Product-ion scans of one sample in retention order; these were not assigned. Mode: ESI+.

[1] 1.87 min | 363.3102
57.072 ... 4; 59.063 ... 9; 89.062 ... 34; 117.093 ... 4; 124.966 ... 14; 133.086 ... 12; 140.974 ... 3; 151.093 ... 7; 177.115 ... 16; 182.975 ... 4; 187.005 ... 12; 195.122 ... 100; 198.975 ... 6; 209.061 ... 5; 213.014 ... 5; 225.021 ... 20; 242.948 ... 11; 242.985 ... 9; 251.033 ... 4; 251.051 ... 3; 252.204 ... 7; 267.073 ... 6; 281.182 ... 5; 286.221 ... 10; 303.204 ... 9; 303.220 ... 23; 309.225 ... 9; 313.142 ... 11; 321.214 ... 5; 321.258 ... 6; 327.232 ... 18; 328.257 ... 11; 345.249 ... 5; 346.226 ... 3; 346.278 ... 5; 363.305 ... 91

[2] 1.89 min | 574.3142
119.085 ... 25; 133.066 ... 3; 171.049 ... 2; 184.071 ... 8; 185.075 ... 3; 195.032 ... 2; 271.138 ... 2; 275.150 ... 3; 289.147 ... 3; 421.202 ... 17; 423.225 ... 10; 514.228 ... 24; 529.272 ... 4; 539.286 ... 3; 556.374 ... 3; 557.294 ... 100; 574.318 ... 34

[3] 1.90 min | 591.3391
59.063 ... 10; 135.077 ... 1; 195.038 ... 3; 207.178 ... 1; 228.998 ... 1; 279.229 ... 2; 281.156 ... 1; 310.991 ... 1; 311.004 ... 3; 339.256 ... 1; 355.279 ... 3; 436.166 ... 4; 463.352 ... 4; 471.319 ... 1; 494.420 ... 4; 495.302 ... 2; 513.211 ... 1; 531.175 ... 2; 531.214 ... 2; 533.350 ... 15; 541.827 ... 1; 542.354 ... 1; 545.475 ... 2; 546.349 ... 2; 555.442 ... 2; 556.355 ... 2; 556.436 ... 4; 560.317 ... 1; 573.420 ... 1; 573.435 ... 2; 573.453 ... 1; 573.482 ... 1; 574.457 ... 5; 591.346 ... 100

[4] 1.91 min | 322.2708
97.061 ... 8; 133.099 ... 36; 161.127 ... 10; 171.117 ... 20; 195.043 ... 22; 195.111 ... 11; 305.250 ... 100

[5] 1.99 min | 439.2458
263.129 ... 3; 319.193 ... 100; 337.204 ... 12; 379.216 ... 11; 439.250 ... 12

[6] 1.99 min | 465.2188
119.084 ... 9; 131.084 ... 5; 145.099 ... 3; 149.050 ... 4; 165.042 ... 4; 167.059 ... 5; 181.102 ... 4; 193.100 ... 2; 195.031 ... 4; 195.121 ... 4; 197.071 ... 11; 209.138 ... 3; 220.121 ... 31; 223.145 ... 12; 225.065 ... 4; 235.148 ... 100; 237.161 ... 28; 250.168 ... 3; 257.050 ... 3; 259.016 ... 7; 281.100 ... 3; 281.111 ... 15; 299.116 ... 12; 313.135 ... 7; 319.195 ... 2; 331.146 ... 65; 385.218 ... 4; 385.287 ... 3; 387.196 ... 6; 409.107 ... 3; 409.123 ... 3; 429.327 ... 3; 433.151 ... 3; 433.160 ... 4; 448.351 ... 3; 465.219 ... 19

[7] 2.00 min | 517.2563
105.078 ... 4; 119.085 ... 29; 236.974 ... 9; 457.286 ... 13; 458.302 ... 100; 517.259 ... 76

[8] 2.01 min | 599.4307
59.062 ... 7; 104.106 ... 2; 184.074 ... 5; 219.173 ... 8; 319.193 ... 100; 337.203 ... 5; 337.217 ... 2; 346.178 ... 2; 364.180 ... 5; 435.180 ... 2; 452.203 ... 2; 470.214 ... 3; 470.234 ... 3; 510.353 ... 3; 526.290 ... 9; 582.467 ... 4; 599.439 ... 60

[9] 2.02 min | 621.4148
104.107 ... 4; 184.070 ... 5; 195.031 ... 2; 319.190 ... 1; 322.212 ... 2; 341.178 ... 2; 341.196 ... 1; 427.030 ... 4; 427.379 ... 2; 435.161 ... 1; 465.180 ... 1; 497.083 ... 1; 501.229 ... 2; 504.342 ... 5; 505.275 ... 2; 522.353 ... 36; 523.384 ... 1; 548.298 ... 1; 561.214 ... 2; 561.290 ... 2; 561.306 ... 5; 561.361 ... 2; 561.388 ... 1; 563.422 ... 3; 576.158 ... 1; 621.421 ... 100

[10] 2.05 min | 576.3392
59.062 ... 3; 119.085 ... 37; 133.064 ... 12; 135.078 ... 3; 184.075 ... 5; 199.124 ... 2; 243.098 ... 4; 263.127 ... 18; 307.118 ... 4; 377.086 ... 3; 397.200 ... 21; 411.180 ... 13; 433.139 ... 3; 479.391 ... 3; 516.375 ... 2; 531.274 ... 100; 546.330 ... 3

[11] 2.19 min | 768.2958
119.088 ... 6; 195.036 ... 7; 237.084 ... 31; 237.233 ... 2; 238.084 ... 12; 279.110 ... 3; 280.187 ... 4; 377.095 ... 5; 400.075 ... 1; 433.150 ... 5; 489.206 ... 1; 489.237 ... 4; 548.303 ... 9; 603.185 ... 3; 605.181 ... 4; 662.297 ... 4; 706.191 ... 3; 706.291 ... 9; 712.395 ... 10; 768.285 ... 100

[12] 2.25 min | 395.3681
89.061 ... 22; 90.064 ... 5; 133.085 ... 18; 134.088 ... 8; 151.097 ... 3; 156.975 ... 2; 170.996 ... 4; 177.110 ... 5; 178.112 ... 4; 195.122 ... 100; 196.125 ... 63; 313.168 ... 16; 331.175 ... 3; 354.190 ... 6; 372.204 ... 2; 377.346 ... 2; 378.327 ... 97

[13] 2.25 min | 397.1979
71.084 ... 3; 91.053 ... 2; 101.060 ... 4; 107.084 ... 4; 119.085 ... 79; 135.079 ... 3; 135.095 ... 2; 149.022 ... 24; 150.025 ... 11; 158.970 ... 4; 160.993 ... 2; 172.994 ... 3; 175.000 ... 2; 175.017 ... 4; 196.118 ... 4; 197.127 ... 2; 198.980 ... 2; 207.097 ... 4; 211.078 ... 5; 263.124 ... 8; 276.936 ... 6; 277.019 ... 3; 287.228 ... 5; 295.174 ... 4; 296.201 ... 48; 314.200 ... 8; 314.214 ... 10; 315.161 ... 47; 333.171 ... 10; 352.324 ... 3; 356.189 ... 19; 356.207 ... 4; 380.216 ... 20; 380.283 ... 9; 380.327 ... 5; 397.203 ... 100

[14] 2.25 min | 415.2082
119.084 ... 5; 295.193 ... 100; 296.198 ... 2; 313.205 ... 23; 355.216 ... 23; 373.222 ... 4; 415.212 ... 20

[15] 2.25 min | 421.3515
67.061 ... 7; 81.072 ... 5; 89.058 ... 15; 121.103 ... 10; 131.086 ... 13; 133.100 ... 10; 139.003 ... 15; 144.086 ... 7; 177.108 ... 31; 186.127 ... 8; 212.045 ... 8; 213.073 ... 13; 214.161 ... 17; 239.148 ... 58; 239.160 ... 9; 260.155 ... 9; 270.221 ... 19; 279.218 ... 15; 314.009 ... 26; 326.044 ... 10; 344.116 ... 22; 361.228 ... 30; 379.234 ... 48; 403.363 ... 23; 404.228 ... 12; 421.348 ... 100

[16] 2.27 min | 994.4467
377.090 ... 16; 433.153 ... 20; 489.218 ... 100; 489.263 ... 2; 506.247 ... 27; 865.311 ... 4; 921.333 ... 4; 921.373 ... 4; 977.420 ... 4; 977.462 ... 5; 994.454 ... 34

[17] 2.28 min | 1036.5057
119.085 ... 4; 397.202 ... 6; 411.182 ... 3; 506.361 ... 3; 531.274 ... 100; 547.272 ... 4; 548.299 ... 36; 1036.507 ... 30

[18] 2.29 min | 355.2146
295.194 ... 100; 313.205 ... 22; 355.220 ... 8

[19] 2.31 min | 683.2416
116.967 ... 11; 134.978 ... 3; 152.983 ... 6; 195.036 ... 59; 232.991 ... 3; 295.193 ... 3; 324.903 ... 8; 350.332 ... 2; 427.011 ... 44; 445.017 ... 13; 459.234 ... 4; 487.262 ... 4; 488.275 ... 4; 554.826 ... 15; 562.322 ... 4; 563.321 ... 3; 623.339 ... 3; 681.061 ... 10; 683.246 ... 100

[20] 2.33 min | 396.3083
67.059 ... 2; 71.088 ... 2; 101.063 ... 5; 105.071 ... 2; 113.132 ... 3; 119.088 ... 2; 121.028 ... 2; 133.102 ... 4; 134.093 ... 2; 145.105 ... 2; 147.114 ... 2; 149.024 ... 38; 149.100 ... 3; 157.101 ... 3; 171.116 ... 3; 173.133 ... 2; 175.151 ... 3; 185.129 ... 3; 195.123 ... 6; 196.128 ... 6; 197.128 ... 10; 203.180 ... 4; 249.075 ... 8; 261.150 ... 4; 269.222 ... 5; 287.234 ... 13; 295.194 ... 100; 313.204 ... 19; 314.177 ... 7; 355.192 ... 5; 355.215 ... 26; 373.229 ... 5; 379.214 ... 18; 379.282 ... 17; 379.334 ... 17; 396.312 ... 8

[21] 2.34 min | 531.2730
91.053 ... 1; 119.086 ... 43; 133.065 ... 8; 135.083 ... 2; 157.110 ... 1; 199.114 ... 2; 235.148 ... 2; 243.112 ... 1; 261.118 ... 1; 263.127 ... 3; 274.269 ... 2; 275.278 ... 2; 279.122 ... 2; 289.145 ... 1; 307.108 ... 3; 342.313 ... 1; 397.192 ... 3; 397.208 ... 2; 411.172 ... 4; 411.189 ... 3; 471.319 ... 2; 472.287 ... 2; 472.305 ... 3; 529.625 ... 1; 531.271 ... 100

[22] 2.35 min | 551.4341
59.061 ... 3; 119.085 ... 20; 120.089 ... 11; 133.064 ... 5; 134.065 ... 2; 135.080 ... 3; 184.073 ... 3; 235.154 ... 5; 237.162 ... 5; 238.168 ... 5; 279.124 ... 3; 280.119 ... 2; 294.265 ... 2; 295.194 ... 100; 309.143 ... 3; 310.139 ... 3; 313.205 ... 19; 357.290 ... 5; 400.227 ... 5; 413.195 ... 2; 414.203 ... 6; 491.229 ... 2; 491.247 ... 4; 510.194 ... 4; 532.576 ... 2; 534.289 ... 80; 551.435 ... 77

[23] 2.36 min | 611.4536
277.217 ... 4; 278.217 ... 3; 279.233 ... 10; 280.235 ... 8; 295.195 ... 100; 296.232 ... 4; 313.206 ... 25; 355.217 ... 12; 356.068 ... 2; 390.345 ... 3; 392.356 ... 2; 404.357 ... 7; 480.387 ... 4; 489.221 ... 2; 491.225 ... 6; 522.446 ... 2; 524.365 ... 3; 540.446 ... 2; 551.263 ... 3; 551.433 ... 86; 558.456 ... 14; 569.448 ... 8; 576.468 ... 40; 593.478 ... 3; 594.386 ... 4; 594.478 ... 34; 611.450 ... 34

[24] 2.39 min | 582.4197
104.108 ... 2; 184.073 ... 15; 506.360 ... 5; 524.370 ... 100; 582.426 ... 12

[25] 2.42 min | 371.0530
59.063 ... 19; 83.089 ... 1; 116.968 ... 32; 129.057 ... 5; 134.979 ... 3; 146.875 ... 2; 161.031 ... 9; 173.008 ... 2; 182.841 ... 2; 184.851 ... 7; 195.036 ... 63; 206.895 ... 2; 210.904 ... 2; 232.980 ... 7; 266.996 ... 10; 267.012 ... 2; 268.261 ... 20; 268.952 ... 7; 268.963 ... 1; 273.119 ... 7; 282.284 ... 3; 293.000 ... 8; 294.999 ... 3; 310.971 ... 7; 310.988 ... 5; 311.006 ... 5; 313.168 ... 15; 329.007 ... 23; 330.199 ... 4; 353.054 ... 5; 354.176 ... 2; 354.229 ... 8; 355.065 ... 3; 371.052 ... 100

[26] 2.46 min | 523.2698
55.061 ... 1; 59.062 ... 19; 86.097 ... 2; 104.109 ... 5; 125.000 ... 2; 163.020 ... 1; 184.073 ... 21; 185.079 ... 1; 220.128 ... 1; 223.145 ... 1; 235.147 ... 4; 258.114 ... 1; 327.205 ... 1; 403.210 ... 9; 463.218 ... 2; 463.237 ... 2; 481.229 ... 2; 505.351 ... 5; 505.399 ... 2; 505.432 ... 4; 506.369 ... 6; 523.275 ... 100

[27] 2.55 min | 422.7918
57.074 ... 2; 85.102 ... 2; 86.099 ... 3; 104.108 ... 13; 112.992 ... 11; 118.922 ... 4; 124.999 ... 2; 136.931 ... 6; 162.949 ... 6; 166.062 ... 3; 184.075 ... 40; 192.955 ... 12; 195.123 ... 2; 208.011 ... 5; 222.025 ... 5; 223.112 ... 3; 224.103 ... 3; 236.980 ... 2; 240.101 ... 23; 243.122 ... 4; 280.766 ... 4; 282.167 ... 8; 283.096 ... 2; 296.053 ... 5; 296.066 ... 2; 321.211 ... 56; 322.203 ... 2; 322.217 ... 9; 323.227 ... 34; 324.234 ... 2; 339.223 ... 11; 341.233 ... 13; 381.231 ... 5; 381.270 ... 2; 405.294 ... 3; 422.791 ... 100

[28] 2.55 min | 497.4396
89.061 ... 20; 90.064 ... 4; 133.086 ... 26; 134.089 ... 9; 177.112 ... 12; 178.117 ... 7; 184.074 ... 8; 195.122 ... 2; 196.128 ... 2; 239.151 ... 3; 240.152 ... 3; 283.175 ... 100; 284.178 ... 84; 479.328 ... 4; 480.395 ... 46

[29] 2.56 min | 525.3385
86.098 ... 5; 104.108 ... 26; 105.112 ... 6; 125.001 ... 6; 184.074 ... 100; 185.077 ... 29; 258.111 ... 2; 342.308 ... 7; 448.290 ... 3; 507.362 ... 56; 523.690 ... 4

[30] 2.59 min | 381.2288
321.210 ... 100; 322.214 ... 2; 339.218 ... 15; 340.186 ... 5; 381.227 ... 13

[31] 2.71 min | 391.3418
89.058 ... 10; 113.150 ... 3; 133.088 ... 22; 149.023 ... 70; 167.037 ... 13; 177.090 ... 7; 177.113 ... 20; 195.123 ... 100; 196.037 ... 14; 251.051 ... 20; 261.141 ... 9; 328.272 ... 5; 328.284 ... 8; 356.204 ... 13; 356.297 ... 3

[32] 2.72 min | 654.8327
337.024 ... 8; 393.086 ... 8; 469.117 ... 4; 525.179 ... 24; 526.184 ... 5; 581.241 ... 73; 582.246 ... 20; 637.302 ... 100; 638.309 ... 53

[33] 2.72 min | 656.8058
337.024 ... 3; 394.088 ... 2; 525.180 ... 4; 526.183 ... 5; 527.182 ... 12; 581.239 ... 14; 582.244 ... 12; 583.248 ... 40; 584.249 ... 4; 637.304 ... 29; 638.305 ... 4; 639.311 ... 100; 640.314 ... 11; 654.332 ... 3; 656.810 ... 6

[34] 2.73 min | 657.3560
527.181 ... 4; 528.190 ... 5; 581.240 ... 4; 582.245 ... 3; 583.241 ... 12; 584.250 ... 33; 637.305 ... 11; 638.304 ... 8; 639.310 ... 6; 640.312 ... 100

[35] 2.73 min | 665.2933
184.074 ... 15; 525.176 ... 2; 581.232 ... 40; 581.261 ... 2; 582.253 ... 32; 637.301 ... 100; 637.334 ... 25; 638.282 ... 5; 638.315 ... 55; 654.311 ... 11; 655.347 ... 18; 659.256 ... 5; 659.278 ... 29; 665.298 ... 11

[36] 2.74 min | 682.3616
337.020 ... 1; 393.089 ... 1; 525.180 ... 3; 581.240 ... 13; 637.305 ... 24; 682.362 ... 100

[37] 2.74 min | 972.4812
525.180 ... 2; 581.243 ... 17; 637.304 ... 100; 638.310 ... 4; 654.331 ... 25; 972.480 ... 16

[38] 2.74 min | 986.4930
525.186 ... 3; 581.244 ... 18; 637.303 ... 100; 638.302 ... 3; 654.332 ... 17; 655.340 ... 2; 659.295 ... 3; 660.278 ... 3; 675.261 ... 3; 676.247 ... 3; 682.360 ... 80; 986.494 ... 26

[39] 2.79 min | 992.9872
59.063 ... 2; 525.189 ... 3; 581.241 ... 14; 637.304 ... 100; 654.332 ... 16; 695.359 ... 72; 992.990 ... 6

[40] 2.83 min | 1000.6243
151.096 ... 39; 347.315 ... 47; 363.192 ... 2; 364.342 ... 100; 393.089 ... 3; 525.180 ... 8; 553.251 ... 2; 581.240 ... 13; 637.308 ... 13

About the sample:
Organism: Homo sapiens
Sample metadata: material: serum; clinical group: stopped therapy within 6 months due to arthralgia; treatment: aromatase inhibitor therapy; time: 3 months; method: positive mode
Study: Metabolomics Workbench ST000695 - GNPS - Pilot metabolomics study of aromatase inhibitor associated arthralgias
